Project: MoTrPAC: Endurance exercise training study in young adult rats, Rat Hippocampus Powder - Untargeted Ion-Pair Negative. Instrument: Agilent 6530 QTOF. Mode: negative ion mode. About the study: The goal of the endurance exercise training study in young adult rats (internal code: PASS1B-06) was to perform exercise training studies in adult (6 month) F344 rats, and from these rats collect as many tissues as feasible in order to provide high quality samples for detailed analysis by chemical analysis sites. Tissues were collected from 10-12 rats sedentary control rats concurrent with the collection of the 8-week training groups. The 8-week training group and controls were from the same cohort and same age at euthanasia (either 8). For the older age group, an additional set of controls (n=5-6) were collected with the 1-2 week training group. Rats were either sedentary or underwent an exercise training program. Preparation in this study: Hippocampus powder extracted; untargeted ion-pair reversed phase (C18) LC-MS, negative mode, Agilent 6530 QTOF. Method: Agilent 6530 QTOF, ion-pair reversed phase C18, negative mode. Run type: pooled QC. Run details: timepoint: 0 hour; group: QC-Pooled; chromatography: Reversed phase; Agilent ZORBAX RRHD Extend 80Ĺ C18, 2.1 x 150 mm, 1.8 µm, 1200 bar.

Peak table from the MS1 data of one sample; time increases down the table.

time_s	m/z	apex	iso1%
863	572.297	4.4e3	-
863	350.114	3.2e3	-
863	1144.020	2.4e3	-
863	1151.003	2.3e3	-
863	1074.009	2.3e3	-
863	1080.014	2.2e3	-
863	1174.021	2.2e3	-
863	1148.022	2.0e3	-
863	1092.012	1.9e3	-
863	474.960	1.7e3	-
863	309.143	1.7e3	-
863	1153.011	1.7e3	-
863	1058.006	1.7e3	-
863	998.014	1.6e3	72
863	976.008	1.6e3	-
863	1030.002	1.5e3	-
863	1017.003	1.4e3	-
864	1134.021	2.6e3	-
864	1186.025	2.2e3	-
864	1086.014	2.1e3	-
864	1046.011	2.1e3	-
864	1164.020	2.0e3	87
864	1098.015	1.9e3	-
864	1181.018	1.8e3	-
864	723.020	1.8e3	-
864	1008.013	1.6e3	96
864	1110.999	1.6e3	-
864	893.993	1.5e3	64
864	1015.008	1.5e3	-
864	1127.117	1.4e3	-
864	918.991	1.4e3	-
865	327.187	5.1e3	-
865	976.949	3.8e3	-
865	617.277	2.6e3	46
865	1072.016	2.6e3	-
865	1152.026	2.4e3	-
865	1166.023	2.4e3	-
865	1078.012	2.3e3	-
865	1154.021	2.2e3	-
865	464.118	2.2e3	-
865	1190.013	2.2e3	-
865	1128.029	2.0e3	-
865	1146.021	2.0e3	-
865	1116.026	2.0e3	-
865	1082.023	1.9e3	-
865	1040.016	1.9e3	-
865	872.201	1.9e3	-
865	1108.029	1.8e3	-
865	1084.013	1.8e3	-
865	1044.015	1.8e3	93
865	994.010	1.8e3	-
865	485.268	1.8e3	-
865	1141.013	1.7e3	-
865	892.988	1.5e3	-
865	986.006	1.5e3	-
865	1174.995	1.5e3	-
865	1017.019	1.3e3	-
865	556.967	1.3e3	-
865	947.993	1.2e3	-
866	379.145	5.1e3	23
866	806.996	5.1e3	27
866	891.974	4.4e3	-
866	1061.922	3.6e3	-
866	141.012	2.8e3	-
866	1146.895	2.6e3	-
866	702.253	2.5e3	36
866	1082.007	2.0e3	-
866	1040.005	1.9e3	-
866	595.295	1.8e3	-
866	965.997	1.7e3	-
866	551.308	1.7e3	-
866	981.998	1.7e3	-
866	973.999	1.6e3	80
866	461.144	1.5e3	-
866	952.002	1.4e3	-
866	407.253	1.3e3	-
867	787.228	3.2e3	-
867	801.965	3.0e3	-
867	475.309	2.8e3	-
867	648.320	2.2e3	-
867	1104.019	2.2e3	-
867	1050.020	1.9e3	-
867	1030.013	1.9e3	-
867	957.177	1.9e3	-
867	990.016	1.6e3	-
867	1042.152	1.6e3	-
867	1075.008	1.6e3	-
867	1091.011	1.5e3	-
867	857.994	1.5e3	-
867	930.003	1.3e3	-
868	1120.008	2.0e3	-
868	871.996	2.0e3	-
868	412.305	1.9e3	-
868	1172.018	1.9e3	-
868	958.009	1.9e3	-
868	1096.995	1.8e3	-
869	503.369	4.4e3	-
869	389.990	2.5e3	-
869	1176.019	2.1e3	-
869	1161.000	1.9e3	-
869	1188.029	1.8e3	-
869	1022.001	1.7e3	-
869	402.285	1.5e3	-
869	914.010	1.3e3	-
869	964.999	1.3e3	-
869	1079.017	1.3e3	-
869	927.999	1.3e3	-
870	1166.662	3.3e3	-
870	1038.003	2.8e3	-
870	1140.019	2.1e3	-
870	1060.010	2.0e3	-
870	1184.024	2.0e3	-
870	1194.030	1.8e3	-
870	1028.015	1.7e3	-
870	574.296	1.7e3	-
870	1143.012	1.6e3	-
870	553.991	1.5e3	-
870	474.967	1.5e3	-
870	1099.023	1.3e3	-
870	1139.019	1.3e3	-
871	996.713	4.0e3	-
871	1158.012	2.2e3	-
871	1156.027	2.1e3	-
871	1096.000	1.9e3	-
871	1010.002	1.8e3	79
871	1150.006	1.7e3	76
871	709.255	1.5e3	-
871	944.010	1.4e3	-
871	632.260	1.4e3	-
871	1182.999	1.3e3	-
871	595.979	1.3e3	-
872	1081.687	4.9e3	-
872	656.812	3.9e3	-
872	486.863	3.0e3	-
872	471.993	2.4e3	-
872	573.294	2.3e3	-
872	1110.005	2.0e3	-
872	996.008	1.8e3	-
872	1134.004	1.7e3	-
872	1118.017	1.6e3	-
872	512.293	1.4e3	-
872	731.606	1.3e3	-
872	945.992	1.3e3	-
872	1025.010	1.2e3	-
873	663.293	4.1e3	40
873	387.015	2.1e3	-
873	1168.019	1.9e3	-
873	390.301	1.9e3	-
873	1133.013	1.3e3	-
873	992.980	1.3e3	-
874	1062.001	3.8e3	-
874	544.269	3.1e3	-
874	494.318	2.8e3	-
874	1034.014	2.3e3	-
874	1115.002	1.9e3	110
874	540.270	1.6e3	-
874	491.309	1.5e3	-
874	948.011	1.5e3	-
874	974.008	1.4e3	-
874	667.608	1.3e3	-
874	1057.022	1.3e3	-
875	1012.020	1.6e3	-
875	1196.050	1.4e3	-
875	1123.015	1.4e3	-
875	1050.028	1.3e3	-
876	489.353	2.5e3	-
876	143.988	2.1e3	-
876	570.318	2.1e3	-
876	1180.042	1.9e3	-
876	1188.041	1.8e3	-
876	1164.039	1.6e3	-
876	727.574	1.6e3	-
876	1106.015	1.5e3	-
876	1030.025	1.4e3	-
876	1114.027	1.3e3	-
876	495.308	1.3e3	-
876	1068.033	1.3e3	-
877	227.201	5.0e3	-
877	900.259	4.6e3	38
877	1075.970	3.2e3	-
877	518.270	2.9e3	-
877	767.447	2.6e3	-
877	1155.189	2.1e3	-
877	505.344	2.0e3	-
877	1128.033	1.8e3	-
877	1090.036	1.6e3	-
877	1160.042	1.6e3	-
877	1146.036	1.5e3	-
877	1044.035	1.4e3	-
877	1118.037	1.4e3	81
877	298.157	1.4e3	-
877	688.223	1.3e3	-
877	1024.026	1.3e3	-
878	512.306	1.5e3	-
879	496.301	5.9e3	-
879	815.280	5.8e3	35
879	730.303	5.6e3	38
879	985.235	3.5e3	38
879	489.365	3.3e3	-
879	1070.212	2.8e3	-
